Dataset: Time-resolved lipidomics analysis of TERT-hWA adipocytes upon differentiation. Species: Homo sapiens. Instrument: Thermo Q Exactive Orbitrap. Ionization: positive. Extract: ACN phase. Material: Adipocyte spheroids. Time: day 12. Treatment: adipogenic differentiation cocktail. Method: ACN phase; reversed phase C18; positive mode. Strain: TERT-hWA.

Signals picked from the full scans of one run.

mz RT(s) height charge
273.1389 426 2.9e4 -
436.8708 428 1.7e5 -
604.4007 428 1.0e5 -
290.1963 428 7.9e4 -
334.2227 428 6.9e4 -
407.2836 428 5.9e4 -
400.8282 428 4.3e4 -
320.2437 428 3.8e4 -
392.2656 428 3.4e4 -
292.2122 428 3.2e4 -
350.8225 428 3.1e4 -
408.2603 428 2.9e4 -
580.2289 431 1.8e5 1
369.8882 431 7.0e4 -
271.0330 431 6.2e4 -
371.1014 431 4.8e4 -
759.5024 431 4.3e4 -
468.8156 431 4.2e4 -
445.3315 431 3.8e4 -
294.1918 431 3.8e4 -
340.3579 431 3.6e4 -
272.9451 431 2.9e4 -
647.4234 434 1.8e5 1
641.8380 434 5.2e4 -
673.5288 434 4.8e4 -
709.8256 434 4.5e4 -
567.8923 434 3.6e4 -
322.2955 434 3.5e4 -
702.5362 434 3.2e4 -
420.4054 436 1.1e5 -
1138.7573 436 8.2e4 1
301.9006 436 4.5e4 -
352.1031 436 3.0e4 -
476.9060 436 2.9e4 -
676.4921 439 2.0e5 1
1159.6866 439 1.4e5 1
1143.7130 439 7.7e4 -
448.4004 439 4.8e4 -
328.2485 439 3.4e4 -
400.2335 439 2.7e4 -
750.7943 442 6.4e4 -
514.8761 442 4.5e4 -
340.2121 442 3.3e4 -
536.8792 442 2.5e4 -
496.8268 445 4.7e4 -
604.7908 445 3.7e4 -
692.8355 447 1.5e5 -
859.6070 447 1.2e5 1
534.3952 447 1.2e5 1
510.3563 447 8.1e4 -
694.8329 447 5.3e4 -
268.1547 447 4.6e4 -
469.3647 447 3.4e4 -
344.2072 447 3.0e4 -
548.4683 450 1.5e5 1
520.4371 450 1.1e5 1
534.4527 450 9.9e4 1
640.8342 450 6.9e4 -
376.3789 450 6.0e4 -
684.8040 450 5.1e4 -
557.4457 450 3.8e4 -
447.3151 450 3.8e4 -
447.3800 450 3.7e4 -
418.8101 450 3.6e4 -
492.3680 450 3.4e4 -
828.8106 453 7.4e4 -
582.8632 453 3.6e4 -
886.7690 453 3.3e4 -
453.8614 453 3.0e4 -
289.1793 453 3.0e4 -
571.3787 455 8.5e4 -
766.7791 455 4.6e4 -
719.8547 455 3.9e4 -
385.1843 455 3.0e4 -
558.8576 458 9.3e4 -
616.8164 458 6.7e4 -
818.7820 458 4.9e4 -
762.8208 458 4.1e4 -
294.2643 458 3.7e4 -
408.9187 458 3.4e4 -
255.0590 460 2.0e5 -
472.4380 460 6.4e4 -
708.8210 460 5.9e4 -
844.7945 460 3.5e4 -
381.1891 460 2.9e4 -
257.1364 460 2.7e4 -
375.0668 463 4.0e4 -
462.1470 463 3.5e4 -
421.8893 463 3.2e4 -
326.2541 463 3.0e4 -
282.8351 463 2.8e4 -
778.5393 466 1.5e5 1
587.3741 466 1.2e5 -
307.1903 466 5.2e4 -
280.2123 466 3.2e4 -
339.2889 466 2.4e4 -
471.4246 468 1.0e5 -
906.8270 468 5.6e4 -
326.2690 468 2.9e4 -
728.5233 471 9.6e4 1
463.3193 471 8.5e4 1
764.5452 471 7.0e4 -
377.3269 471 3.1e4 -
672.5268 471 3.1e4 -
374.2541 471 3.0e4 -
265.1801 471 3.0e4 -
369.1890 474 3.0e4 -
253.2161 474 2.7e4 -
279.1799 474 2.6e4 -
589.3898 477 1.6e5 -
575.5044 477 9.7e4 -
857.5164 477 8.4e4 -
835.5338 477 7.2e4 -
284.1862 477 4.7e4 -
392.2657 477 3.3e4 -
308.2074 477 3.0e4 -
292.2122 477 2.9e4 -
330.1916 477 2.6e4 -
549.4888 479 2.0e5 -
809.5187 479 1.6e5 -
831.5005 479 1.6e5 -
499.3192 479 1.6e5 1
448.4368 479 4.8e4 -
902.5769 482 1.9e5 1
881.5162 482 1.2e5 -
599.5048 482 1.0e5 -
859.5343 482 9.1e4 -
618.4504 482 6.8e4 -
662.5128 485 5.3e4 -
340.2119 485 2.8e4 -
582.8630 487 2.5e4 -
317.1363 487 2.5e4 -
283.1156 487 2.5e4 -
393.3395 490 5.0e4 -
537.3565 493 9.3e4 -
760.5132 493 6.6e4 -
964.7862 493 3.1e4 -
756.4798 495 1.4e5 1
686.1831 495 1.4e5 1
778.4617 495 8.5e4 -
800.4432 495 4.7e4 -
350.9874 495 4.0e4 -
309.1311 495 2.7e4 -
784.5139 498 5.1e4 -
810.5285 498 3.9e4 -
483.2912 498 3.5e4 -
281.1653 498 2.7e4 -
467.3172 501 1.9e5 1
475.3789 501 6.3e4 -
340.9305 501 3.5e4 -
654.2476 503 1.6e5 1
497.3611 503 5.8e4 -
371.1014 503 3.6e4 -
257.0999 503 3.2e4 -
697.5259 506 3.8e4 -
974.8154 506 2.9e4 -
271.1535 506 2.8e4 -
319.2239 506 2.5e4 -
830.5755 509 8.4e4 -
269.0746 509 5.1e4 -
468.8907 509 3.7e4 -
311.1841 509 2.9e4 -
428.1994 511 5.3e4 -
700.4889 511 4.8e4 -
352.1031 511 3.6e4 -
480.1584 511 3.5e4 -
366.2640 511 3.2e4 -
273.1388 511 3.2e4 -
754.5318 514 1.8e5 1
724.5076 514 1.1e5 1
569.3640 514 9.9e4 -
569.3853 514 7.6e4 -
679.4498 514 6.4e4 -
888.4959 514 5.9e4 -
696.4762 514 5.4e4 -
330.1703 514 3.9e4 -
252.1811 514 3.2e4 -
730.6068 517 1.3e5 -
730.4706 517 1.1e5 1
334.1863 517 4.2e4 -
402.8248 517 3.4e4 -
377.3266 517 3.4e4 -
806.5700 519 1.8e5 1
704.4591 519 4.7e4 -
802.5351 519 4.5e4 -
462.1471 519 4.2e4 -
251.1643 519 3.9e4 -
322.2954 519 3.5e4 -
704.4725 519 3.3e4 -
327.3816 519 3.2e4 -
338.3420 519 3.0e4 -
874.5572 522 1.2e5 1
794.4919 522 1.1e5 1
723.5418 522 5.4e4 -
392.2652 522 4.1e4 -
541.4511 522 3.6e4 -
854.5131 525 1.9e5 1
738.5071 525 1.7e5 -
739.5113 525 1.5e5 -
787.6195 525 1.4e5 -
